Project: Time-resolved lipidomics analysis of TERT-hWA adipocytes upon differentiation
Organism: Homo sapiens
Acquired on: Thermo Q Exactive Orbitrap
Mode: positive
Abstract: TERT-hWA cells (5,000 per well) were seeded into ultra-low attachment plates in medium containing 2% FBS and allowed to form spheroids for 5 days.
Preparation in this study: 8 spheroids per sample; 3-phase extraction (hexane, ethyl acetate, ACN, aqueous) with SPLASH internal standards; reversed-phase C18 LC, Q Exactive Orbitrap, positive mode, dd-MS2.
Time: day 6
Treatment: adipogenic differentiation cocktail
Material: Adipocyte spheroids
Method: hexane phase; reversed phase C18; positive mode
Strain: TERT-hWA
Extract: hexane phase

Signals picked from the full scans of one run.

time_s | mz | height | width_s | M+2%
151 | 406.8364 | 1.8e4 | 52 | -
151 | 332.2435 | 1.6e4 | 57 | -
154 | 284.8701 | 8.4e4 | 252 | -
154 | 732.5478 | 7.2e4 | 16 | -
154 | 334.2952 | 6.6e4 | 30 | -
154 | 265.1802 | 6.5e4 | 13 | -
154 | 311.2213 | 6.2e4 | 19 | -
154 | 289.2375 | 5.9e4 | 11 | -
154 | 365.2115 | 5.8e4 | 11 | -
154 | 306.2642 | 4.2e4 | 22 | -
154 | 353.2681 | 4.1e4 | 22 | -
154 | 530.3695 | 3.0e4 | 11 | -
154 | 273.2252 | 2.9e4 | 14 | -
154 | 442.3372 | 2.8e4 | 11 | -
154 | 283.8400 | 2.0e4 | 43 | -
154 | 256.1910 | 1.8e4 | 35 | -
154 | 364.8505 | 1.6e4 | 24 | -
154 | 256.3002 | 1.5e4 | 48 | -
157 | 354.3006 | 2.4e5 | 19 | -
157 | 360.2300 | 2.1e5 | 8 | -
157 | 496.3851 | 2.1e5 | 11 | -
157 | 414.1835 | 1.7e5 | 563 | -
157 | 444.3237 | 1.0e5 | 8 | -
157 | 278.8936 | 8.2e4 | 225 | -
157 | 375.2509 | 7.6e4 | 16 | -
157 | 306.8520 | 6.6e4 | 274 | -
157 | 352.2485 | 5.7e4 | 19 | -
157 | 285.2428 | 4.6e4 | 27 | -
157 | 276.2618 | 3.0e4 | 24 | -
157 | 267.2320 | 2.4e4 | 115 | -
157 | 335.2792 | 2.2e4 | 16 | -
157 | 454.3283 | 2.0e4 | 14 | -
157 | 275.2006 | 1.9e4 | 46 | -
157 | 491.3752 | 1.7e4 | 22 | -
157 | 432.8385 | 1.5e4 | 24 | -
159 | 326.2693 | 1.9e5 | 19 | -
159 | 331.2245 | 1.3e5 | 19 | -
159 | 688.5215 | 1.1e5 | 16 | -
159 | 422.7696 | 2.2e4 | 113 | -
159 | 410.7826 | 1.5e4 | 27 | -
162 | 452.3585 | 2.3e5 | 13 | -
162 | 644.4954 | 1.5e5 | 16 | -
162 | 356.3527 | 6.2e4 | 144 | -
162 | 342.3006 | 6.0e4 | 172 | -
162 | 486.3435 | 5.9e4 | 13 | -
162 | 516.3904 | 4.7e4 | 22 | -
162 | 344.2799 | 2.4e4 | 29 | -
162 | 526.3977 | 2.4e4 | 11 | -
165 | 472.3642 | 5.9e4 | 19 | -
165 | 415.1869 | 4.8e4 | 161 | -
165 | 287.1545 | 4.0e4 | 330 | -
165 | 482.3705 | 3.3e4 | 19 | -
165 | 302.2693 | 2.3e4 | 83 | -
165 | 451.3257 | 1.7e4 | 16 | -
168 | 600.4692 | 2.2e5 | 16 | -
168 | 442.3174 | 7.5e4 | 13 | -
168 | 658.5111 | 7.2e4 | 142 | -
168 | 418.3534 | 3.7e4 | 16 | -
168 | 283.1905 | 2.9e4 | 19 | -
168 | 470.3499 | 2.4e4 | 27 | -
168 | 543.3414 | 2.3e4 | 29 | -
168 | 309.2420 | 2.0e4 | 16 | -
168 | 309.2835 | 1.7e4 | 43 | -
170 | 408.3326 | 2.7e5 | 13 | -
170 | 428.3379 | 5.4e4 | 24 | -
170 | 436.3641 | 5.1e4 | 13 | -
170 | 438.3437 | 4.9e4 | 16 | -
173 | 321.2426 | 7.3e4 | 8 | -
173 | 412.3427 | 7.3e4 | 13 | -
173 | 363.1722 | 7.1e4 | 204 | -
173 | 384.3114 | 6.2e4 | 19 | -
173 | 378.3008 | 4.6e4 | 19 | -
173 | 615.4877 | 4.4e4 | 155 | -
173 | 315.2321 | 3.0e4 | 13 | -
173 | 322.8116 | 1.9e4 | 32 | -
173 | 264.8527 | 1.6e4 | 16 | -
176 | 388.2706 | 1.9e5 | 11 | -
176 | 402.3584 | 1.2e5 | 19 | -
176 | 648.4692 | 8.0e4 | 11 | -
176 | 398.2908 | 7.3e4 | 13 | -
176 | 394.3173 | 4.2e4 | 16 | -
176 | 426.3226 | 2.8e4 | 16 | -
176 | 368.3165 | 1.7e4 | 24 | -
178 | 372.3477 | 1.6e5 | 19 | -
178 | 510.4011 | 5.9e4 | 11 | -
178 | 544.3854 | 5.8e4 | 11 | -
178 | 394.2966 | 2.1e4 | 11 | -
181 | 430.3170 | 2.6e5 | 8 | -
181 | 604.4429 | 1.8e5 | 13 | -
181 | 402.2857 | 1.3e5 | 8 | -
181 | 386.2908 | 9.4e4 | 13 | -
181 | 392.3375 | 7.6e4 | 16 | -
181 | 571.4615 | 5.9e4 | 220 | -
181 | 416.3015 | 4.0e4 | 21 | -
181 | 310.8513 | 2.1e4 | 61 | -
181 | 350.2909 | 2.1e4 | 13 | -
181 | 406.8364 | 1.9e4 | 21 | -
184 | 323.2219 | 1.1e5 | 11 | -
184 | 294.8660 | 7.5e4 | 236 | -
184 | 502.3174 | 6.0e4 | 13 | -
184 | 356.3890 | 4.8e4 | 483 | -
184 | 366.2643 | 2.7e4 | 48 | -
184 | 428.3742 | 2.5e4 | 11 | -
184 | 407.3355 | 2.4e4 | 19 | -
184 | 422.8093 | 2.3e4 | 40 | -
184 | 484.8014 | 2.0e4 | 16 | -
184 | 370.1292 | 2.0e4 | 110 | -
184 | 445.1208 | 1.6e4 | 16 | -
186 | 530.3489 | 1.6e5 | 13 | -
186 | 306.2431 | 1.2e5 | 13 | -
186 | 466.3748 | 7.4e4 | 18 | -
186 | 500.3591 | 7.3e4 | 13 | -
186 | 450.3219 | 6.4e4 | 150 | -
186 | 376.1909 | 4.4e4 | 16 | -
186 | 321.2063 | 2.2e4 | 24 | -
186 | 371.1017 | 2.0e4 | 32 | -
186 | 485.1134 | 2.0e4 | 16 | -
186 | 318.2429 | 2.0e4 | 35 | -
186 | 285.2215 | 1.9e4 | 27 | -
186 | 371.3166 | 1.8e4 | 29 | -
189 | 508.1895 | 2.1e5 | 24 | 23
189 | 480.1580 | 1.3e5 | 24 | 26
189 | 463.1314 | 9.9e4 | 21 | 27
189 | 346.2956 | 2.7e4 | 51 | -
189 | 295.2632 | 2.0e4 | 59 | -
189 | 326.3057 | 1.9e4 | 105 | -
189 | 331.2031 | 1.5e4 | 32 | -
191 | 329.2454 | 2.1e5 | 13 | -
191 | 363.3108 | 1.4e5 | 13 | -
191 | 320.2799 | 1.3e5 | 13 | -
191 | 289.2527 | 1.1e5 | 13 | -
191 | 336.2903 | 1.0e5 | 19 | -
191 | 348.3112 | 9.2e4 | 19 | -
191 | 530.3697 | 7.6e4 | 10 | -
191 | 313.2141 | 6.3e4 | 21 | -
191 | 346.8805 | 4.9e4 | 300 | -
191 | 303.2534 | 3.4e4 | 16 | -
191 | 255.2111 | 2.2e4 | 13 | -
191 | 354.8219 | 2.1e4 | 116 | -
191 | 258.2432 | 1.7e4 | 29 | -
194 | 273.2214 | 5.6e4 | 32 | -
194 | 352.3214 | 4.9e4 | 24 | -
194 | 470.8127 | 2.8e4 | 116 | -
194 | 324.2750 | 1.9e4 | 37 | -
194 | 329.3248 | 1.9e4 | 35 | -
194 | 398.3635 | 1.8e4 | 21 | -
197 | 319.2847 | 2.6e5 | 16 | -
197 | 456.3329 | 9.6e4 | 13 | -
197 | 358.2957 | 9.4e4 | 11 | -
197 | 365.3462 | 9.4e4 | 16 | -
197 | 422.3484 | 9.2e4 | 13 | -
197 | 432.3691 | 7.4e4 | 19 | -
197 | 341.2668 | 3.3e4 | 11 | -
197 | 388.2547 | 2.3e4 | 40 | -
197 | 457.2781 | 2.1e4 | 37 | -
197 | 274.1651 | 1.9e4 | 21 | -
199 | 253.1801 | 1.1e5 | 29 | -
199 | 335.3352 | 8.7e4 | 53 | -
199 | 409.2932 | 3.5e4 | 13 | -
199 | 397.3793 | 2.3e4 | 11 | -
199 | 307.2631 | 2.2e4 | 21 | -
199 | 460.7839 | 2.1e4 | 61 | -
199 | 301.2934 | 1.8e4 | 116 | -
202 | 311.2562 | 1.1e5 | 53 | -
202 | 271.0331 | 5.3e4 | 86 | -
202 | 356.3164 | 5.0e4 | 27 | -
202 | 402.2854 | 2.6e4 | 13 | -
202 | 335.2560 | 2.5e4 | 43 | -
202 | 488.7988 | 2.0e4 | 121 | -
202 | 378.3372 | 1.8e4 | 27 | -
202 | 288.2536 | 1.7e4 | 27 | -
205 | 418.3170 | 1.8e5 | 13 | -
205 | 297.2409 | 1.6e5 | 21 | -
205 | 390.2855 | 1.2e5 | 11 | -
205 | 412.3063 | 9.5e4 | 13 | -
205 | 390.3007 | 6.0e4 | 21 | -
205 | 422.2906 | 3.8e4 | 105 | -
205 | 359.2215 | 3.4e4 | 11 | -
205 | 291.1955 | 2.8e4 | 16 | -
205 | 329.3612 | 2.6e4 | 45 | -
205 | 629.3703 | 2.5e4 | 88 | -
205 | 556.1744 | 2.1e4 | 32 | -
205 | 380.3174 | 2.1e4 | 29 | -
205 | 266.8499 | 2.0e4 | 32 | -
205 | 264.8527 | 1.8e4 | 21 | -
207 | 448.3641 | 1.3e5 | 11 | -
207 | 378.3218 | 9.6e4 | 13 | -
207 | 500.3955 | 6.6e4 | 11 | -
207 | 702.5372 | 4.1e4 | 91 | -
207 | 513.8897 | 2.5e4 | 27 | -
207 | 458.7870 | 1.9e4 | 29 | -
207 | 422.7698 | 1.7e4 | 32 | -
210 | 492.3329 | 2.0e5 | 11 | -
210 | 429.2633 | 1.3e5 | 16 | -
210 | 446.3485 | 1.0e5 | 11 | -
210 | 682.3642 | 6.4e4 | 107 | -
210 | 466.4109 | 4.0e4 | 51 | -
210 | 372.3110 | 2.8e4 | 16 | -
210 | 290.1349 | 2.8e4 | 158 | -
210 | 480.4266 | 2.0e4 | 37 | -
210 | 318.2427 | 1.8e4 | 27 | -
210 | 283.8402 | 1.6e4 | 24 | -
213 | 452.3376 | 7.4e4 | 185 | -
213 | 536.8039 | 3.1e4 | 72 | -
213 | 375.0669 | 2.8e4 | 110 | -
213 | 579.4274 | 2.5e4 | 40 | -
213 | 472.8269 | 2.3e4 | 35 | -
213 | 290.2329 | 2.0e4 | 35 | -
213 | 394.2964 | 2.0e4 | 35 | -
213 | 655.3367 | 2.0e4 | 19 | -
213 | 396.7557 | 1.6e4 | 21 | -
216 | 337.2352 | 2.4e5 | 11 | -
216 | 378.3582 | 1.4e5 | 163 | -
216 | 333.3002 | 1.3e5 | 22 | -
216 | 351.3304 | 6.7e4 | 123 | -
216 | 411.1725 | 5.3e4 | 38 | -
216 | 392.7961 | 2.5e4 | 132 | -
216 | 462.1474 | 2.3e4 | 43 | -
216 | 338.2539 | 2.2e4 | 145 | -
216 | 359.8593 | 2.0e4 | 24 | -
216 | 254.1966 | 1.8e4 | 37 | -
216 | 557.9161 | 1.7e4 | 22 | -
216 | 422.8091 | 1.5e4 | 16 | -
218 | 375.1959 | 1.5e5 | 11 | -
218 | 456.2304 | 1.3e5 | 72 | -
218 | 456.3690 | 1.1e5 | 11 | -
218 | 420.2535 | 8.8e4 | 11 | -
218 | 380.2798 | 8.0e4 | 32 | -
218 | 368.2800 | 7.0e4 | 11 | -
218 | 335.2218 | 6.3e4 | 22 | -
218 | 396.3116 | 5.1e4 | 13 | -
218 | 377.3267 | 4.5e4 | 466 | -
218 | 307.8572 | 3.6e4 | 155 | -
218 | 539.3198 | 3.3e4 | 13 | -
218 | 402.3007 | 2.9e4 | 11 | -
218 | 357.2042 | 2.5e4 | 19 | -
218 | 430.4088 | 2.1e4 | 13 | -
221 | 422.3848 | 9.1e4 | 142 | -
221 | 334.2953 | 4.7e4 | 19 | -
221 | 468.8156 | 3.2e4 | 97 | -
221 | 362.3269 | 2.7e4 | 13 | -
221 | 297.2792 | 2.7e4 | 51 | -
221 | 317.1154 | 2.6e4 | 48 | -
221 | 428.2801 | 2.5e4 | 13 | -
221 | 269.0747 | 2.4e4 | 86 | -
221 | 683.3676 | 2.3e4 | 61 | -
223 | 476.3174 | 1.4e5 | 11 | -
223 | 395.3564 | 1.2e5 | 112 | -
223 | 614.8196 | 2.6e4 | 59 | -
223 | 311.9294 | 2.4e4 | 32 | -
223 | 303.2721 | 2.3e4 | 13 | -
223 | 562.8188 | 1.8e4 | 11 | -
226 | 397.2382 | 3.4e4 | 13 | -
226 | 508.8577 | 3.3e4 | 67 | -
226 | 369.8884 | 2.8e4 | 75 | -
226 | 490.8699 | 2.6e4 | 53 | -
226 | 295.9569 | 2.6e4 | 124 | -
226 | 301.9007 | 2.2e4 | 64 | -
226 | 261.1100 | 2.2e4 | 97 | -
226 | 418.8099 | 2.0e4 | 64 | -
226 | 601.4409 | 1.9e4 | 16 | -
226 | 447.9049 | 1.9e4 | 22 | -
226 | 604.7910 | 1.7e4 | 13 | -
229 | 716.5526 | 4.6e4 | 11 | -
229 | 374.3271 | 3.8e4 | 19 | -
232 | 288.9222 | 1.5e5 | 314 | -
232 | 672.5264 | 9.8e4 | 19 | -
232 | 362.8534 | 5.6e4 | 274 | -
232 | 654.3329 | 5.4e4 | 80 | -
232 | 258.9805 | 5.0e4 | 257 | -
232 | 344.3163 | 4.8e4 | 163 | -
232 | 482.8560 | 4.3e4 | 222 | -
232 | 352.2334 | 3.8e4 | 172 | -
232 | 285.3348 | 3.5e4 | 152 | -
232 | 420.8120 | 3.4e4 | 207 | -
232 | 285.2215 | 3.3e4 | 43 | -
232 | 261.2216 | 2.9e4 | 142 | -
232 | 299.2584 | 2.8e4 | 161 | -
234 | 474.3431 | 2.6e5 | 8 | -
234 | 384.3114 | 2.5e5 | 11 | -
234 | 450.2822 | 2.5e5 | 8 | -
234 | 474.3789 | 2.5e5 | 11 | -
234 | 387.2734 | 1.3e5 | 11 | -
234 | 628.5003 | 1.2e5 | 32 | -
234 | 469.3617 | 8.0e4 | 16 | -
234 | 412.3429 | 7.0e4 | 16 | -
234 | 536.1670 | 6.8e4 | 16 | -
234 | 275.2373 | 6.4e4 | 40 | -
234 | 406.7852 | 6.4e4 | 43 | -
234 | 281.1734 | 4.9e4 | 107 | -
237 | 270.2794 | 2.0e5 | 13 | -
237 | 328.3577 | 1.1e5 | 220 | -
237 | 359.2543 | 7.1e4 | 466 | -
237 | 356.9098 | 6.5e4 | 359 | -
237 | 332.8401 | 6.2e4 | 443 | -
237 | 272.1491 | 5.9e4 | 16 | -
237 | 370.3686 | 5.6e4 | 64 | -
237 | 303.2321 | 5.5e4 | 35 | -
237 | 414.8683 | 5.5e4 | 258 | -
237 | 251.1278 | 4.3e4 | 99 | -
237 | 311.2947 | 4.2e4 | 134 | -
237 | 271.1695 | 3.6e4 | 21 | -
240 | 440.8698 | 7.0e4 | 316 | -
240 | 424.8976 | 5.3e4 | 372 | -
240 | 323.1899 | 3.7e4 | 115 | -
240 | 470.2463 | 3.5e4 | 40 | -
240 | 296.8629 | 2.9e4 | 174 | -
240 | 346.0098 | 2.2e4 | 191 | -
242 | 357.2428 | 2.1e5 | 16 | -
242 | 584.4739 | 1.8e5 | 21 | -
242 | 301.1800 | 1.7e5 | 11 | -
242 | 256.2637 | 1.4e5 | 70 | -
242 | 304.8946 | 1.1e5 | 338 | -
242 | 301.2934 | 4.1e4 | 21 | -
242 | 324.2019 | 3.4e4 | 32 | -
242 | 337.3142 | 3.1e4 | 54 | -
242 | 364.8104 | 3.0e4 | 80 | -
242 | 269.1750 | 2.9e4 | 107 | -
245 | 292.8637 | 4.2e4 | 480 | -
245 | 508.1893 | 3.7e4 | 54 | -
245 | 401.4105 | 3.2e4 | 38 | -
245 | 318.1663 | 2.8e4 | 72 | -
245 | 360.8507 | 2.6e4 | 35 | -
248 | 430.3897 | 1.6e5 | 16 | -
248 | 338.7968 | 4.6e4 | 78 | -
248 | 307.8570 | 4.2e4 | 354 | -
248 | 316.2485 | 3.4e4 | 217 | -
248 | 423.2907 | 2.9e4 | 30 | -
248 | 354.3365 | 2.7e4 | 16 | -
248 | 280.8905 | 2.6e4 | 11 | -
248 | 290.1349 | 2.5e4 | 54 | -
248 | 266.8497 | 2.1e4 | 24 | -
248 | 251.0004 | 1.8e4 | 19 | -
250 | 405.1832 | 2.4e5 | 11 | -
250 | 400.3791 | 2.3e5 | 16 | -
250 | 440.3163 | 1.1e5 | 16 | -
250 | 398.2697 | 9.7e4 | 16 | -
250 | 371.1015 | 4.5e4 | 32 | -
250 | 349.2372 | 2.6e4 | 27 | -
250 | 325.3105 | 2.1e4 | 24 | -
253 | 582.2079 | 1.8e5 | 22 | 36
253 | 350.8221 | 3.4e4 | 228 | -
253 | 295.9568 | 2.8e4 | 123 | -
253 | 418.8100 | 2.4e4 | 40 | -
253 | 302.2329 | 2.1e4 | 19 | -
259 | 330.3005 | 1.9e5 | 13 | -
259 | 313.2740 | 1.2e5 | 24 | -
259 | 295.2633 | 7.8e4 | 13 | -
259 | 335.2558 | 7.7e4 | 22 | -
259 | 579.4273 | 4.0e4 | 54 | -
259 | 521.3272 | 2.2e4 | 24 | -
259 | 327.2720 | 2.1e4 | 32 | -
259 | 316.2849 | 2.0e4 | 24 | -
261 | 401.3056 | 2.4e5 | 8 | -
261 | 362.8661 | 2.5e4 | 43 | -
261 | 274.1650 | 1.9e4 | 16 | -
264 | 486.3586 | 6.9e4 | 13 | -
264 | 557.4143 | 5.6e4 | 75 | -
264 | 488.7987 | 2.2e4 | 30 | -
266 | 288.2324 | 1.6e5 | 11 | -
266 | 391.3417 | 6.7e4 | 16 | -
266 | 308.2947 | 6.5e4 | 8 | -
266 | 372.8822 | 6.5e4 | 381 | -
266 | 297.2790 | 3.0e4 | 46 | -
266 | 365.8157 | 2.4e4 | 29 | -
266 | 378.3349 | 2.0e4 | 16 | -
269 | 459.2664 | 2.7e5 | 8 | -
269 | 476.2931 | 2.2e5 | 8 | -
269 | 282.2794 | 8.2e4 | 16 | -
269 | 491.3745 | 6.7e4 | 91 | -
269 | 535.4013 | 5.7e4 | 54 | -
269 | 498.2776 | 4.3e4 | 88 | -
269 | 513.8899 | 3.6e4 | 54 | -
269 | 601.4403 | 3.3e4 | 38 | -
269 | 394.2949 | 3.1e4 | 40 | -
269 | 404.8210 | 2.4e4 | 27 | -
269 | 340.9314 | 2.0e4 | 13 | -
269 | 368.2647 | 1.9e4 | 29 | -
272 | 470.3638 | 1.9e5 | 8 | -
272 | 385.2354 | 5.7e4 | 96 | -
272 | 500.3953 | 2.6e4 | 13 | -
272 | 552.7890 | 2.6e4 | 38 | -
275 | 392.3737 | 2.0e5 | 19 | -
275 | 347.3157 | 9.4e4 | 19 | -
275 | 466.4108 | 3.8e4 | 70 | -
275 | 488.3740 | 2.7e4 | 19 | -
275 | 390.7992 | 2.4e4 | 32 | -
277 | 393.2893 | 1.4e5 | 32 | -
277 | 513.3881 | 5.6e4 | 83 | -
277 | 480.3894 | 3.0e4 | 40 | -
280 | 408.3108 | 1.6e5 | 51 | -
280 | 431.3845 | 1.4e5 | 13 | -
280 | 384.3476 | 1.3e5 | 121 | -
280 | 348.8255 | 5.3e4 | 491 | -
280 | 276.2172 | 2.9e4 | 56 | -
280 | 362.3268 | 2.7e4 | 21 | -
280 | 271.1156 | 2.5e4 | 32 | -
283 | 348.3475 | 2.3e5 | 27 | -
283 | 303.2896 | 2.1e5 | 27 | -
283 | 429.4057 | 1.5e5 | 86 | -
